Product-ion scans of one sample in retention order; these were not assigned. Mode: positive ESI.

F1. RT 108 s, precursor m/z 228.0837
70.066   52 / 84.961   137 / 87.027   130 / 95.052   56 / 107.050   243 / 114.037   287 / 117.058   44 / 119.047   71 / 120.080   78 / 122.060   999 / 123.063   121 / 133.028   86 / 133.053   115 / 134.061   224 / 135.056   93 / 139.021   62 / 141.049   44 / 146.059   177 / 148.077   319 / 149.076   81 / 153.064   96 / 160.044   101 / 163.086   145 / 172.063   54 / 173.070   131 / 174.089   47 / 180.068   100 / 189.067   80 / 217.061   42

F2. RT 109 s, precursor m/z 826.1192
188.070   308 / 205.100   90 / 206.100   30 / 622.029   999 / 623.031   144

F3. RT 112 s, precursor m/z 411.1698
84.081   46 / 122.061   149 / 128.058   52 / 129.099   57 / 136.077   86 / 143.072   48 / 144.078   71 / 146.059   223 / 159.092   55 / 174.058   149 / 188.070   999 / 189.074   185 / 191.081   48 / 193.095   110 / 205.098   155 / 323.109   67 / 324.112   49

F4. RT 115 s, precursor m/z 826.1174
188.071   286 / 189.074   66 / 205.095   169 / 622.029   999 / 623.034   138

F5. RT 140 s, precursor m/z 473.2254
70.065   45 / 86.096   42 / 114.036   45 / 116.073   125 / 122.061   55 / 126.053   56 / 143.081   41 / 170.051   40 / 195.077   961 / 196.090   51 / 213.085   42 / 223.071   999 / 224.073   175 / 294.142   117 / 322.139   75

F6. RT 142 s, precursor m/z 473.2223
72.083   66 / 116.071   198 / 122.059   118 / 161.073   44 / 166.052   32 / 195.075   635 / 196.080   129 / 201.123   43 / 213.086   47 / 223.072   999 / 224.072   109 / 232.143   47 / 294.146   109 / 322.139   67

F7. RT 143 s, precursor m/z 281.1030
86.099   52 / 119.037   137 / 120.082   339 / 136.061   999 / 137.049   56 / 162.041   637 / 163.041   73 / 166.093   43

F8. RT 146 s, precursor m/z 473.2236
116.072   192 / 122.057   39 / 195.077   671 / 196.077   74 / 213.085   47 / 223.071   999 / 224.076   117 / 241.081   33 / 257.127   39 / 294.145   90 / 322.138   81 / 327.125   31 / 345.131   44

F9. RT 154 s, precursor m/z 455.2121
116.071   118 / 120.081   34 / 122.059   35 / 149.071   31 / 156.077   38 / 161.074   35 / 166.086   50 / 195.077   661 / 196.080   110 / 213.090   41 / 223.071   999 / 224.074   98 / 232.143   56 / 245.151   48 / 294.146   101 / 322.142   78 / 358.199   38

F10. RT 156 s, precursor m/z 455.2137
70.066   43 / 116.071   150 / 120.045   31 / 120.080   82 / 166.086   55 / 167.081   30 / 173.055   34 / 195.077   791 / 196.078   108 / 213.086   33 / 223.071   999 / 224.076   136 / 235.107   38 / 245.152   43 / 294.145   117 / 295.143   35 / 322.139   44 / 358.195   32

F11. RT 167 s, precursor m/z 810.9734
111.042   33 / 126.054   212 / 128.070   218 / 138.056   315 / 139.057   71 / 146.080   57 / 156.074   34 / 168.065   139 / 169.072   36 / 170.081   626 / 171.082   68 / 186.075   118 / 188.092   999 / 189.097   82 / 197.044   53 / 200.056   51 / 204.087   238 / 218.065   222 / 236.078   47 / 256.091   31 / 274.089   56 / 366.141   48 / 387.138   38 / 405.150   127 / 421.144   154 / 423.153   45 / 424.163   34 / 608.233   243 / 609.233   73 / 610.230   46

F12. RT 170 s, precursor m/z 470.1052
86.093   46 / 88.038   37 / 110.072   65 / 114.037   155 / 116.072   77 / 120.080   38 / 129.104   42 / 132.010   33 / 136.074   109 / 156.077   71 / 160.043   326 / 161.045   58 / 162.053   59 / 166.060   80 / 185.128   35 / 187.107   90 / 189.069   55 / 191.080   40 / 201.122   77 / 209.142   44 / 217.064   53 / 230.067   32 / 237.129   40 / 251.149   38 / 287.123   86 / 293.057   33 / 305.137   33 / 313.126   34 / 323.101   36 / 332.059   41 / 338.082   33 / 339.109   33 / 349.088   83 / 449.176   82 / 467.188   999 / 468.193   447

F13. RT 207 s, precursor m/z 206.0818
84.960   57 / 91.053   65 / 105.071   86 / 107.048   56 / 115.053   106 / 117.058   216 / 118.065   551 / 119.052   58 / 130.066   999 / 131.072   81 / 132.079   103 / 135.042   77 / 142.063   180 / 143.073   264 / 144.080   134 / 146.060   117 / 160.074   71 / 161.081   55 / 170.060   273

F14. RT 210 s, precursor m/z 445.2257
184.091   608 / 185.098   293 / 187.100   30 / 188.107   117 / 201.115   106 / 202.123   141 / 203.127   50 / 216.139   999 / 217.142   174 / 342.163   90 / 401.237   198 / 402.239   55

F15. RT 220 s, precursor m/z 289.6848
70.066   115 / 93.069   109 / 105.071   104 / 107.083   97 / 108.011   276 / 126.023   999 / 138.126   95 / 143.082   105 / 195.117   85 / 212.140   114 / 230.153   124

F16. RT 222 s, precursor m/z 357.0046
86.097   248 / 87.027   61 / 107.049   293 / 114.037   948 / 115.039   105 / 122.061   602 / 123.063   75 / 134.059   300 / 142.035   81 / 146.061   92 / 147.043   61 / 148.043   86 / 148.077   71 / 160.043   999 / 161.046   94 / 162.055   202 / 163.087   105 / 174.058   137 / 189.069   445 / 191.085   74 / 199.180   103 / 209.040   66 / 217.063   180 / 229.061   82 / 243.042   73 / 254.080   72 / 255.044   214 / 255.085   65 / 275.063   97 / 277.045   562 / 278.049   95 / 299.139   61 / 303.078   63 / 311.107   118 / 331.077   87 / 349.085   284

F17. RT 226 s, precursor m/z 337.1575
91.055   62 / 93.069   47 / 95.086   38 / 130.061   37 / 135.117   35 / 137.023   49 / 173.081   40 / 176.106   46 / 187.096   42 / 188.105   139 / 201.115   83 / 202.123   999 / 203.123   166 / 216.139   292 / 217.143   75 / 218.152   68 / 226.081   35 / 227.069   67 / 231.061   33 / 255.065   560 / 256.063   49

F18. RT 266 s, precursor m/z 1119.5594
103.040   77 / 109.029   71 / 127.038   214 / 141.019   150 / 145.048   111 / 163.060   82 / 169.049   130 / 187.059   492 / 189.161   48 / 203.179   50 / 205.070   999 / 205.158   85 / 206.075   85 / 207.076   55 / 207.172   45 / 219.174   57 / 223.062   120 / 241.070   109 / 247.082   53 / 273.063   44 / 283.079   45 / 301.087   101 / 319.100   70 / 337.112   63 / 403.340   67 / 409.349   62 / 421.346   326 / 422.349   107 / 423.360   166 / 439.361   454 / 440.363   203 / 457.365   181 / 458.371   77 / 553.395   48 / 597.377   63 / 615.384   80

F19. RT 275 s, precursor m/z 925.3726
285.123   77 / 299.140   999 / 300.143   184 / 301.153   46 / 303.134   173 / 304.138   33 / 447.179   53 / 461.192   457 / 462.196   115 / 601.265   99 / 602.269   35 / 922.010   165 / 923.011   35

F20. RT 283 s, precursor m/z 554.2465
148.004   15 / 174.058   6 / 189.069   8 / 229.154   7 / 299.137   10 / 395.254   6 / 413.264   8 / 414.267   6 / 484.243   16 / 500.212   33 / 501.234   11 / 502.258   11 / 518.224   43 / 519.232   11 / 520.270   9 / 536.237   151 / 537.239   40 / 538.242   17 / 538.283   10 / 551.361   8 / 552.375   6 / 554.246   999

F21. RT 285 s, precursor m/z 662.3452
126.022   98 / 208.064   59 / 227.181   30 / 241.195   33 / 319.243   42 / 337.253   187 / 338.257   46 / 462.267   999 / 463.271   304 / 464.269   71 / 480.279   195 / 481.283   56

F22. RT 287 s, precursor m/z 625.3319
475.992   31 / 477.990   55 / 540.006   118 / 622.030   999 / 623.031   290 / 625.331   38

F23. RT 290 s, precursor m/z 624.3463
477.990   49 / 540.007   116 / 558.017   37 / 622.029   999

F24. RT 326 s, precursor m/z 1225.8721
355.264   600 / 356.267   160 / 373.275   999 / 374.278   268 / 375.281   39 / 391.285   68 / 799.572   59 / 800.578   35 / 817.583   187 / 818.586   101 / 819.590   31

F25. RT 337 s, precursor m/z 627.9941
165.090   61 / 167.990   35 / 169.012   138 / 170.991   100 / 185.006   281 / 186.005   81 / 187.004   30 / 194.007   79 / 196.025   43 / 197.007   58 / 199.023   40 / 211.982   86 / 212.019   449 / 213.023   76 / 217.033   64 / 231.140   38 / 258.023   999 / 259.027   143 / 299.139   39 / 301.030   111 / 341.117   85 / 397.314   87 / 567.200   33 / 625.025   65

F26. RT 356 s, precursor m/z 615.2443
227.117   39 / 239.082   54 / 241.094   43 / 243.117   49 / 253.097   34 / 253.130   47 / 255.112   162 / 269.132   33 / 271.107   100 / 271.140   38 / 281.094   57 / 283.110   77 / 285.120   65 / 289.121   51 / 297.122   118 / 299.107   193 / 299.139   999 / 300.108   67 / 300.142   268 / 301.117   139 / 311.104   37 / 313.116   37 / 317.112   59 / 325.119   77 / 327.130   61 / 328.132   40 / 427.145   33 / 453.164   85 / 454.169   33 / 535.229   48 / 550.255   37 / 557.161   117 / 558.172   71 / 568.243   35 / 597.234   58 / 615.245   453

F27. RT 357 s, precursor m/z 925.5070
127.038   89 / 141.017   118 / 145.051   290 / 146.055   33 / 163.062   72 / 175.145   46 / 177.038   41 / 177.165   36 / 193.162   32 / 201.162   37 / 203.178   111 / 217.194   85 / 227.180   46 / 229.195   59 / 255.210   36 / 257.224   48 / 295.236   33 / 365.325   52 / 405.352   275 / 406.354   55 / 423.362   999 / 424.366   293 / 425.366   45 / 441.378   44 / 567.402   67 / 568.415   38 / 921.905   36 / 922.004   589 / 923.016   137

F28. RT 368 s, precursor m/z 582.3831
81.069   50 / 83.052   66 / 93.072   50 / 97.068   86 / 123.079   55 / 149.134   55 / 151.073   80 / 165.091   104 / 175.112   108 / 177.131   71 / 203.109   78 / 241.160   63 / 297.223   133 / 311.238   59 / 381.318   328 / 382.327   49 / 399.334   117 / 405.257   68 / 417.339   794 / 418.341   444 / 546.360   999 / 547.368   334 / 548.376   119 / 549.361   54

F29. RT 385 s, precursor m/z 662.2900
115.039   33 / 148.075   33 / 190.086   61 / 191.088   31 / 205.099   42 / 255.112   131 / 256.113   34 / 283.107   31 / 287.137   35 / 297.124   31 / 299.141   35 / 300.147   68 / 301.150   49 / 313.155   999 / 314.158   191 / 315.136   73 / 315.159   73 / 316.132   30 / 329.150   58 / 331.134   39 / 340.138   54 / 341.149   101 / 383.161   34 / 427.184   51 / 455.182   155 / 456.192   41 / 457.197   153 / 662.291   177

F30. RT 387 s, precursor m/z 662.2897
121.101   55 / 122.061   269 / 128.052   95 / 174.059   190 / 189.071   106 / 191.085   117 / 205.095   136 / 217.056   61 / 226.119   64 / 255.120   56 / 275.065   178 / 283.110   74 / 300.148   93 / 313.155   999 / 314.155   189 / 323.104   205 / 340.136   69 / 341.145   83 / 349.088   181 / 402.303   191 / 403.300   58 / 423.161   82 / 430.302   73 / 455.174   96 / 457.197   150 / 601.391   54 / 662.290   181

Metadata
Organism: Acinonyx jubatus
Mass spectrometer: maXis
Method: C18 positive ESI maXis
Treatment: original diet (Special Beef)
Health: healthy
Material: feces
Dataset: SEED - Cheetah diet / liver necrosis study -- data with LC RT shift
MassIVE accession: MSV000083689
